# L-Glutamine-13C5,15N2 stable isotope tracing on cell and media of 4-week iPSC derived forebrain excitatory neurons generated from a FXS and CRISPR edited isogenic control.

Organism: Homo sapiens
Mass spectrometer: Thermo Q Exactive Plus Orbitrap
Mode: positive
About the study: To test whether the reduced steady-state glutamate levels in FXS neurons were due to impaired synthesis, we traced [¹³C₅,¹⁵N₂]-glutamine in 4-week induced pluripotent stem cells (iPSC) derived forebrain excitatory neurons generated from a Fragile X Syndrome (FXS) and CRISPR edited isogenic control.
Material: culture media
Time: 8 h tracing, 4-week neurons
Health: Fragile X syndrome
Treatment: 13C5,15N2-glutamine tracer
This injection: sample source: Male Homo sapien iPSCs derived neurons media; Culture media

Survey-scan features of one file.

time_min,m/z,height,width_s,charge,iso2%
15.09,286.958,8.0e4,93,-,-
15.09,97.085,7.4e4,185,-,-
15.09,197.129,6.5e4,195,-,-
15.09,107.071,6.2e4,135,-,-
15.09,326.280,6.2e4,126,-,-
15.09,173.117,4.8e4,9,-,-
15.09,123.117,4.4e4,10,-,-
15.09,211.097,4.1e4,17,-,-
15.11,313.176,6.9e4,158,-,-
15.11,188.128,6.6e4,122,-,-
15.11,186.961,6.6e4,156,-,-
15.11,94.046,5.2e4,25,-,-
15.11,112.040,4.2e4,14,-,-
15.11,165.077,4.2e4,16,-,-
15.11,389.345,4.1e4,38,-,-
15.14,84.081,9.5e5,22,-,-
15.14,144.077,7.7e4,179,-,-
15.14,76.040,4.8e4,25,-,-
15.14,122.060,4.5e4,84,-,-
15.14,119.090,3.8e4,10,-,-
15.16,309.227,7.0e4,113,-,-
15.16,137.107,6.2e4,78,-,-
15.16,221.017,5.9e4,167,-,-
15.16,198.001,3.9e4,12,-,-
15.19,70.066,5.6e5,205,-,-
15.19,168.123,7.8e4,165,-,-
15.19,165.102,6.2e4,72,-,-
15.19,126.077,5.4e4,33,-,-
15.19,184.108,4.5e4,13,-,-
15.21,192.138,5.4e4,20,-,-
15.21,183.102,5.3e4,62,-,-
15.21,239.932,5.2e4,48,-,-
15.21,213.094,4.9e4,78,-,-
15.21,141.091,4.4e4,10,-,-
15.21,220.206,4.0e4,35,-,-
15.24,174.113,6.8e4,269,-,-
15.24,212.085,6.3e4,32,-,-
15.24,365.207,5.4e4,42,-,-
15.24,234.149,4.0e4,16,-,-
15.26,162.929,5.3e4,29,-,-
15.28,212.128,5.5e4,35,-,-
15.31,127.123,1.4e5,35,-,-
15.31,162.113,8.2e4,166,-,-
15.31,158.172,6.2e4,10,-,-
15.33,133.086,6.5e4,87,-,-
15.33,164.107,5.6e4,124,-,-
15.33,383.218,5.5e4,61,-,-
15.33,206.191,5.4e4,42,-,-
15.33,160.172,5.4e4,42,-,-
15.36,234.185,8.6e4,182,-,-
15.36,176.092,7.1e4,198,-,-
15.36,115.070,6.6e4,187,-,-
15.36,83.050,6.1e4,148,-,-
15.36,198.128,5.2e4,25,-,-
15.36,125.096,4.1e4,15,-,-
15.38,150.103,5.9e4,26,-,-
15.38,158.922,5.4e4,19,-,-
15.38,136.112,4.9e4,29,-,-
15.38,232.181,4.4e4,10,-,-
15.38,132.150,4.1e4,20,-,-
15.38,200.238,3.8e4,16,-,-
15.38,89.073,3.7e4,10,-,-
15.40,168.069,1.0e5,59,-,-
15.40,153.091,6.5e4,178,-,-
15.40,150.027,6.2e4,245,-,-
15.40,191.180,5.5e4,223,-,-
15.40,203.184,4.2e4,20,-,-
15.40,190.144,4.2e4,14,-,-
15.40,285.181,4.1e4,13,-,-
15.40,105.111,3.8e4,9,-,-
15.43,241.180,4.9e4,22,-,-
15.43,240.143,4.7e4,13,-,-
15.43,119.090,4.6e4,6,-,-
15.43,398.265,4.3e4,25,-,-
15.43,215.158,4.2e4,32,-,-
15.43,195.113,4.1e4,26,-,-
15.43,196.126,4.0e4,46,-,-
15.43,211.108,4.0e4,14,-,-
15.45,168.113,7.2e4,229,-,-
15.45,71.069,5.1e4,14,-,-
15.45,142.061,4.1e4,13,-,-
15.45,232.170,4.0e4,10,-,-
15.45,292.908,3.7e4,12,-,-
15.48,94.046,6.7e4,16,-,-
15.48,105.045,6.2e4,30,-,-
15.48,254.175,5.4e4,29,-,-
15.48,191.093,4.2e4,26,-,-
15.48,137.096,4.1e4,9,-,-
15.48,228.123,3.9e4,10,-,-
15.50,130.050,9.0e4,172,-,-
15.50,286.310,5.8e4,42,-,-
15.50,211.097,5.5e4,58,-,-
15.50,297.243,4.9e4,35,-,-
15.50,121.102,4.4e4,9,-,-
15.53,339.264,3.2e5,265,-,-
15.53,272.186,6.4e4,77,-,-
15.53,135.117,5.8e4,99,-,-
15.53,126.078,5.7e4,16,-,-
15.53,135.081,4.9e4,33,-,-
15.53,127.062,4.9e4,62,-,-
